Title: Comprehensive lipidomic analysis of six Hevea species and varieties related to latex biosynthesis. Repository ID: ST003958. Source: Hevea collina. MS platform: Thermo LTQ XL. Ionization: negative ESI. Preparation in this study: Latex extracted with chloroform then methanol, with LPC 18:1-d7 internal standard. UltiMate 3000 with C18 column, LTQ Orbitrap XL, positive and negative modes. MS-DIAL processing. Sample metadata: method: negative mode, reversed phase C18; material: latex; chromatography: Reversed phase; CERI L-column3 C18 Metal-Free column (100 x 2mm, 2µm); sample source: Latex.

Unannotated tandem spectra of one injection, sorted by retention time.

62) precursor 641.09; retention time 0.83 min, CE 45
intense (20-100%): m/z 100.38, 104.90, 111.67, 136.52, 166.01, 191.12, 211.28, 313.19, 449.40, 519.47

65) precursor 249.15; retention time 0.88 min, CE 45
intense (20-100%): m/z 114.21, 122.34, 130.03, 130.34, 163.18, 164.69, 201.55, 237.55, 249.15

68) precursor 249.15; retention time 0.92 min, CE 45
intense (20-100%): m/z 105.28, 109.85, 114.22, 135.17, 143.03, 148.17, 174.21, 184.01, 184.84, 205.40

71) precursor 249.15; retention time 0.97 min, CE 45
intense (20-100%): m/z 111.42, 113.05, 115.80, 122.10, 127.90, 129.78, 152.05, 170.81, 201.51, 245.43

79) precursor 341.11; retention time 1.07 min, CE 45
intense (20-100%): m/z 118.72, 149.08, 192.50, 218.69, 220.12, 226.16, 268.31, 298.55, 331.20, 341.11

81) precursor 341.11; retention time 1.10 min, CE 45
intense (20-100%): m/z 341.11
moderate (5-20%): m/z 113.02, 122.02, 154.52, 160.48, 165.98, 180.92, 181.70, 186.36, 207.81

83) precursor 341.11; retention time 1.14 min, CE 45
intense (20-100%): m/z 341.11
faint (0-5%): m/z 100.67, 114.91, 118.77, 130.61, 179.06, 231.82, 258.88, 263.09, 336.98

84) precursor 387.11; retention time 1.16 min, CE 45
intense (20-100%): m/z 341.11, 387.11
moderate (5-20%): m/z 116.17, 133.43, 188.86, 251.91, 265.91, 271.31, 290.77, 293.13

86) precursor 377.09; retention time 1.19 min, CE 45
intense (20-100%): m/z 377.08
moderate (5-20%): m/z 108.43, 120.30, 140.79, 154.13, 184.70, 188.23, 204.07, 338.07, 341.11

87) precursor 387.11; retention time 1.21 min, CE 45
intense (20-100%): m/z 169.14, 188.20, 341.11, 387.11
moderate (5-20%): m/z 107.37, 178.67, 202.96, 225.46, 335.16, 363.32

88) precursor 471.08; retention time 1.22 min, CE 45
intense (20-100%): m/z 104.98, 111.01, 175.13, 219.43, 224.10, 224.87, 363.91, 427.29

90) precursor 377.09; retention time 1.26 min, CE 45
intense (20-100%): m/z 377.08
moderate (5-20%): m/z 102.11, 118.76, 122.96, 160.13, 163.62, 230.15, 341.11

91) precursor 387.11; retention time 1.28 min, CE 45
intense (20-100%): m/z 110.96, 114.38, 187.85, 223.39, 318.52, 319.26, 326.10, 333.92, 335.23, 339.56

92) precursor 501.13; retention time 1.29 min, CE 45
intense (20-100%): m/z 123.62, 137.99, 144.66, 156.95, 167.64, 211.81, 267.99, 410.51, 434.04, 501.13

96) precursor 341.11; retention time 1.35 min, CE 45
intense (20-100%): m/z 161.83, 162.99, 163.43, 168.68, 313.10, 341.11
moderate (5-20%): m/z 105.31, 105.46, 205.56, 215.68

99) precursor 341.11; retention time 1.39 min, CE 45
intense (20-100%): m/z 111.91, 122.41, 122.46, 140.51, 183.05, 207.15, 257.09, 268.13, 278.50

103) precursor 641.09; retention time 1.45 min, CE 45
intense (20-100%): m/z 107.27, 132.09, 141.02, 156.47, 188.70, 194.26, 312.44, 377.73, 420.93, 576.51

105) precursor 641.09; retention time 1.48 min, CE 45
intense (20-100%): m/z 102.87, 107.25, 108.21, 120.10, 162.65, 244.35, 260.00, 269.72, 475.34, 543.09

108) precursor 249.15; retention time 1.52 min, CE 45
intense (20-100%): m/z 102.19, 103.09, 109.95, 114.55, 119.89, 150.87, 151.08, 228.99, 240.12, 249.15

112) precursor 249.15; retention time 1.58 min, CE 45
intense (20-100%): m/z 127.21, 191.62, 195.89, 211.76

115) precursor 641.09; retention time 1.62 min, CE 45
intense (20-100%): m/z 152.34, 162.31, 173.94, 176.14, 282.55, 305.23, 375.73, 490.25, 503.45, 524.69

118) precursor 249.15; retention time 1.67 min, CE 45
intense (20-100%): m/z 100.89, 110.71, 135.18, 140.06, 198.45, 249.15

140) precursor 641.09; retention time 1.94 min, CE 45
intense (20-100%): m/z 103.65, 123.36, 161.33, 174.29, 225.79, 229.82, 251.37, 328.68, 402.12, 619.57

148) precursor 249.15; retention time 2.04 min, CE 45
intense (20-100%): m/z 105.07, 121.27, 126.17, 205.85, 213.39

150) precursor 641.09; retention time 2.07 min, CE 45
intense (20-100%): m/z 106.77, 109.09, 109.49, 142.05, 145.81, 174.24, 324.90, 400.58

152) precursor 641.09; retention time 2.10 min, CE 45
intense (20-100%): m/z 102.17, 105.73, 106.85, 114.55, 134.24, 138.98, 196.81, 197.57, 201.31, 492.53

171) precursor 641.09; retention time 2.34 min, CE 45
intense (20-100%): m/z 102.42, 109.96, 151.36, 208.49, 220.65, 247.52, 263.51, 370.80, 518.38, 571.46

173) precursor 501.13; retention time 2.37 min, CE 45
intense (20-100%): m/z 116.25, 126.93, 133.95, 135.58, 165.51, 244.36, 354.20, 401.39, 441.61, 501.13

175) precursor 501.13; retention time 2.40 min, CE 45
intense (20-100%): m/z 135.55, 161.34, 221.62, 243.81, 258.35, 280.11, 393.96, 501.13
moderate (5-20%): m/z 134.48, 278.41

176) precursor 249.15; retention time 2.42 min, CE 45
intense (20-100%): m/z 100.28, 101.03, 118.43, 119.40, 128.41, 148.16, 149.19, 169.07, 214.61, 238.83
